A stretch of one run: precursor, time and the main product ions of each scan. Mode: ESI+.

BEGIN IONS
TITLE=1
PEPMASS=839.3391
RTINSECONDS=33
425.135 374
453.166 999
839.335 124
END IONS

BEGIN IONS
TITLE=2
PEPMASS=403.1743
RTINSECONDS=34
91.055 63
116.963 72
119.048 593
129.017 472
265.105 325
283.117 999
343.068 554
385.168 196
385.195 326
403.180 267
END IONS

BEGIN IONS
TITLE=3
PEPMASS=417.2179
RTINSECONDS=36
119.085 630
120.088 413
121.091 113
133.061 25
417.215 999
END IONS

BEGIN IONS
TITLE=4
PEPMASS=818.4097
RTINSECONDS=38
119.085 98
281.136 55
387.179 195
404.205 102
415.211 999
432.237 482
818.411 168
END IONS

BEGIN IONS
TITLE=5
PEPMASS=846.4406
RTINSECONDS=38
119.085 132
135.080 50
281.138 123
415.209 999
432.236 424
846.439 139
END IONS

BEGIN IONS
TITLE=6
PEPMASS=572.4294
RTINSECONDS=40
89.061 60
119.087 57
133.084 132
135.083 39
151.090 35
158.107 42
158.127 26
158.190 16
177.114 17
195.126 24
233.173 19
239.151 46
277.218 21
281.143 35
283.176 66
286.145 85
287.142 130
290.138 14
317.272 37
327.198 66
361.288 80
371.230 324
405.321 68
415.208 197
432.240 26
437.187 26
513.154 45
513.175 356
519.398 99
537.381 20
537.410 65
555.397 30
555.423 79
555.446 20
572.437 999
END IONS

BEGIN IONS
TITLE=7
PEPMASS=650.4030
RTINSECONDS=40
119.085 74
219.174 709
415.210 308
432.237 104
650.403 999
END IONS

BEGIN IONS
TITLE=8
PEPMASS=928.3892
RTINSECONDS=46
415.208 45
453.161 96
513.175 184
514.181 201
514.313 999
868.367 76
928.383 197
END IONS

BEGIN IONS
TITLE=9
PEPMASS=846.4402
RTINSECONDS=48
119.086 101
281.138 81
415.210 999
432.237 299
846.440 99
END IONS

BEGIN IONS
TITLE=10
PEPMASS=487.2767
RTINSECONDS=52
59.063 156
119.088 17
292.231 8
434.365 14
452.360 13
469.322 29
470.260 17
485.732 23
487.280 999
END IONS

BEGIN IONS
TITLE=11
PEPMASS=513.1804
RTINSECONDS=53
124.990 20
155.001 18
185.010 32
217.052 19
229.054 17
233.051 31
247.060 27
259.057 18
319.085 62
379.107 105
453.157 421
471.169 37
513.177 999
END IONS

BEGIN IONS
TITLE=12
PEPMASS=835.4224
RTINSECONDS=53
421.218 999
437.191 388
835.415 336
END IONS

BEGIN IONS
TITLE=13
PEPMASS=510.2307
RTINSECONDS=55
331.130 271
377.087 99
387.192 102
395.100 330
433.152 173
451.165 887
493.210 999
510.237 177
END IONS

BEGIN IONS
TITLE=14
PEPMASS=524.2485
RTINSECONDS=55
331.131 116
377.091 55
387.194 71
395.101 192
433.153 71
451.164 999
507.228 67
524.252 110
END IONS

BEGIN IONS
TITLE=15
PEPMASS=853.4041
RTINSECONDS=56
437.193 649
438.196 999
439.201 625
853.405 415
END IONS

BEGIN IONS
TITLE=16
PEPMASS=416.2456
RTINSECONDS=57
119.086 762
120.089 377
133.064 76
135.081 94
136.084 47
227.047 50
282.141 60
287.068 136
343.130 821
399.194 999
END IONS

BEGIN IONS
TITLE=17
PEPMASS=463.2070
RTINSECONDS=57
59.063 172
119.087 30
120.083 16
134.062 8
135.069 8
135.078 15
313.217 12
381.099 14
403.203 22
404.141 17
418.211 9
418.219 29
418.229 28
422.176 70
422.196 18
445.328 52
445.344 9
446.215 23
463.212 999
END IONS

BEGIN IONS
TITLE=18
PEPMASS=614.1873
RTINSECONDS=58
230.247 177
355.075 7
415.248 13
419.187 19
496.138 12
496.162 9
517.363 15
555.156 123
597.175 62
597.295 32
614.179 999
END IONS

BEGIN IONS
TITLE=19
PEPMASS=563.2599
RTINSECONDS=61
59.063 128
134.976 9
195.036 111
312.919 8
415.167 6
503.118 11
503.138 17
503.202 7
503.246 7
503.303 40
503.333 10
521.312 10
563.268 999
END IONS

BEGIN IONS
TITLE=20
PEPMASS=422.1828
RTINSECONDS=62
85.031 46
175.014 89
231.078 80
293.036 199
349.096 999
405.161 895
END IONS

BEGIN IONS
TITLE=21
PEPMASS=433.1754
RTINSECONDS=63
119.086 406
120.088 213
133.065 79
135.080 179
136.083 112
281.137 110
282.142 129
416.216 999
END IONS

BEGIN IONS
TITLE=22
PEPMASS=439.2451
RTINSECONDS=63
83.053 55
111.043 38
119.086 941
133.065 174
135.079 64
214.950 41
223.174 56
239.146 43
240.154 69
256.961 45
261.112 491
263.125 63
274.981 74
305.173 91
353.252 63
361.311 53
377.021 43
386.298 55
421.344 46
422.358 77
439.248 999
END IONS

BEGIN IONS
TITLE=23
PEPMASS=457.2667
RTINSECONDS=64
59.062 999
119.085 201
133.100 212
161.131 650
175.117 45
180.974 141
236.215 42
256.963 66
311.118 60
323.186 41
337.203 947
355.208 167
355.231 77
386.304 54
396.988 41
397.226 150
397.244 54
404.322 41
415.242 46
439.161 43
439.320 167
440.267 334
440.330 72
440.347 57
END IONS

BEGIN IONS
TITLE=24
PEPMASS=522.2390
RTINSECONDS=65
105.071 72
260.990 47
265.105 41
337.026 93
393.085 363
449.149 999
505.223 427
522.243 308
END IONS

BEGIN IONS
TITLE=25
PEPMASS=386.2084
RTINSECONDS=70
119.085 84
131.088 50
145.104 76
157.101 49
159.080 163
173.096 73
173.131 179
183.116 90
187.114 57
201.126 188
215.143 350
219.137 312
281.174 128
313.119 999
323.224 53
369.191 343
386.208 372
END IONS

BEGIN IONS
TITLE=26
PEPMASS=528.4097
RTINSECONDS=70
89.061 40
119.084 25
133.086 64
229.218 21
279.227 31
331.265 23
335.303 57
345.284 23
349.310 23
351.254 29
359.309 24
361.277 18
363.310 18
371.217 21
371.234 79
439.358 26
475.375 102
493.388 363
493.434 21
511.381 419
511.432 21
528.407 999
END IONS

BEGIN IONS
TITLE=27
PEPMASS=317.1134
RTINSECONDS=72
56.062 40
59.063 30
95.090 52
133.098 61
136.125 31
140.153 47
147.116 48
152.153 33
156.145 50
193.161 55
196.955 130
214.951 78
236.236 163
246.227 288
254.256 84
256.967 310
263.229 86
264.242 312
282.253 668
300.262 439
300.273 69
317.116 999
END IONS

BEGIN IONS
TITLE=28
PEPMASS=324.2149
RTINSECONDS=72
57.034 66
72.086 75
101.054 110
101.063 110
115.074 153
149.024 979
173.111 87
173.125 145
201.041 109
205.087 268
279.090 399
279.160 999
289.214 555
307.217 597
307.267 77
END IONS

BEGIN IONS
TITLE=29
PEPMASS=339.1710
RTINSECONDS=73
59.062 71
98.976 144
128.070 78
129.069 183
158.996 360
219.020 238
219.057 102
227.051 645
256.964 147
283.105 999
321.277 82
END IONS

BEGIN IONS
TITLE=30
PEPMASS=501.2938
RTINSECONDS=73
59.066 78
59.089 10
274.284 21
307.220 45
360.267 129
419.181 40
456.283 90
456.297 41
465.386 56
483.382 14
501.295 999
END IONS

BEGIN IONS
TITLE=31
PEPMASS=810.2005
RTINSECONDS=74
397.201 395
616.174 936
810.202 999
END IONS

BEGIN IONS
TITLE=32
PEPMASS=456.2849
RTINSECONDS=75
59.063 156
60.066 35
98.098 22
156.139 215
189.160 13
207.174 15
225.182 12
279.228 16
385.312 16
398.243 21
402.338 12
403.320 30
421.320 11
439.280 17
439.325 15
439.348 24
456.284 999
END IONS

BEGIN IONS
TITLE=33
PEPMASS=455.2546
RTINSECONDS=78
59.063 909
119.086 68
195.034 39
377.344 44
397.200 56
455.250 999
END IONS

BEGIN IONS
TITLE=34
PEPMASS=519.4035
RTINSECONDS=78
119.084 188
184.072 523
185.077 251
195.031 103
428.224 51
437.181 309
449.170 104
460.243 53
470.242 160
483.381 54
484.312 54
501.326 800
501.379 331
501.397 221
501.418 221
519.399 999
END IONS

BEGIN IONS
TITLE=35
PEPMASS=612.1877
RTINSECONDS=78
223.050 88
271.202 152
279.107 107
279.124 62
335.166 41
335.179 46
539.094 220
539.127 58
595.153 999
612.193 565
END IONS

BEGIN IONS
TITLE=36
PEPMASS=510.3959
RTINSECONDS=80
121.099 75
123.119 50
133.085 111
151.112 70
175.146 60
177.117 60
211.206 113
251.210 162
313.252 60
327.232 61
329.249 247
331.244 82
343.268 142
357.271 43
359.298 43
397.348 68
415.335 69
415.362 139
421.335 47
429.371 164
433.382 118
439.356 434
457.344 61
457.369 803
475.376 999
493.385 978
END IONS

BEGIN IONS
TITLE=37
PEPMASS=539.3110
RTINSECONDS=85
86.099 17
104.108 70
125.002 14
162.942 13
184.074 16
203.045 7
240.096 15
277.213 6
279.241 8
319.195 81
337.193 9
337.279 27
346.029 22
362.175 6
391.361 13
443.242 14
450.376 11
455.190 75
469.159 11
486.401 26
499.199 15
500.775 11
502.248 11
502.324 124
504.420 35
509.781 77
520.345 30
521.421 76
522.408 6
522.425 23
537.575 19
539.312 999
END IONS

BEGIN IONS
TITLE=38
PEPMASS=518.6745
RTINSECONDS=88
146.982 265
184.074 104
313.275 401
455.189 110
459.247 999
473.203 53
END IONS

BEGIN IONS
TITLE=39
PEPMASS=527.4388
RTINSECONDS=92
59.063 252
86.099 25
104.110 23
184.072 42
195.041 16
219.171 11
240.091 18
328.211 56
455.177 61
468.273 66
469.340 25
502.330 17
520.320 26
527.442 999
END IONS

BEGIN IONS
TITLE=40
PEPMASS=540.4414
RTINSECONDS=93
89.060 66
133.096 97
184.071 184
184.085 57
195.043 137
240.097 87
281.248 47
327.196 224
367.305 107
389.175 55
391.356 55
392.357 222
394.380 56
406.370 113
468.365 91
469.409 242
479.191 284
481.227 123
482.322 184
487.412 624
487.443 93
504.413 999
505.417 640
522.316 160
522.340 240
522.417 658
523.426 251
540.445 827
END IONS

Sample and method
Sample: method: positive mode; run type: pooled QC
Study: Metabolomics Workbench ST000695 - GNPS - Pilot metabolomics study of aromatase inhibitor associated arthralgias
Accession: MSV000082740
